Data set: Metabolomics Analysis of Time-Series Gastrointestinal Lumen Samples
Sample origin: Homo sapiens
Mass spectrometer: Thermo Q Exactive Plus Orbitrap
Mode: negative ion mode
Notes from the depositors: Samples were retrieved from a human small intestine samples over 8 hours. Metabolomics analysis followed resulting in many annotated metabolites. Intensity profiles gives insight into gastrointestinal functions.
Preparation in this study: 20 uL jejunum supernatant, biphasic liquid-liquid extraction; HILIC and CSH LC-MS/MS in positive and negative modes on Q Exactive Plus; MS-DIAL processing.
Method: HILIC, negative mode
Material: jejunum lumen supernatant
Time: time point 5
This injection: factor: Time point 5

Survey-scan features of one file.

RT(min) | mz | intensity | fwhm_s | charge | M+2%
8.70 | 365.134 | 3.2e5 | 2 | 1 | -
8.70 | 230.113 | 1.0e5 | 2 | - | -
8.71 | 242.079 | 6.6e5 | 3 | 1 | -
8.71 | 290.087 | 1.9e5 | 3 | 1 | -
8.72 | 407.195 | 1.9e5 | 2 | 1 | -
8.72 | 131.075 | 1.7e5 | 3 | - | -
8.72 | 149.085 | 6.0e5 | 2 | - | -
8.72 | 148.060 | 1.8e5 | 3 | - | -
8.72 | 390.116 | 1.7e5 | 3 | 1 | -
8.73 | 218.079 | 1.4e5 | 4 | - | -
8.73 | 159.009 | 9.3e4 | 10 | - | -
8.73 | 492.208 | 2.1e5 | 3 | 1 | -
8.73 | 201.087 | 1.5e5 | 3 | - | -
8.73 | 306.096 | 1.1e5 | 3 | - | -
8.74 | 132.985 | 3.9e5 | 2 | - | -
8.75 | 104.034 | 1.6e5 | 1 | - | -
8.77 | 289.017 | 4.0e5 | 7 | 1 | -
8.78 | 263.057 | 1.1e5 | 3 | - | -
8.78 | 277.036 | 1.0e5 | 7 | - | -
8.78 | 234.078 | 9.8e4 | 2 | - | -
8.78 | 75.029 | 2.2e5 | 3 | - | -
8.78 | 237.096 | 1.4e5 | 2 | - | -
8.78 | 463.129 | 1.3e5 | 4 | 1 | -
8.78 | 175.040 | 1.2e5 | 4 | - | -
8.78 | 74.023 | 1.1e5 | 3 | - | -
8.79 | 71.012 | 6.2e5 | 11 | - | -
8.79 | 133.040 | 4.9e5 | 6 | - | -
8.79 | 106.046 | 1.8e5 | 3 | - | -
8.79 | 301.151 | 1.1e5 | 2 | - | -
8.79 | 132.984 | 4.9e5 | 2 | - | -
8.80 | 112.984 | 3.3e5 | 2 | - | -
8.80 | 446.150 | 1.3e5 | 3 | 1 | -
8.80 | 477.145 | 6.8e5 | 4 | 1 | -
8.80 | 133.007 | 4.7e5 | 7 | - | -
8.80 | 449.169 | 2.8e5 | 3 | 1 | -
8.80 | 487.108 | 2.3e5 | 15 | - | -
8.80 | 379.100 | 2.1e5 | 2 | 1 | 32
8.80 | 189.087 | 2.0e5 | 3 | - | -
8.80 | 451.185 | 1.9e5 | 2 | 1 | -
8.80 | 133.003 | 1.5e5 | 6 | - | -
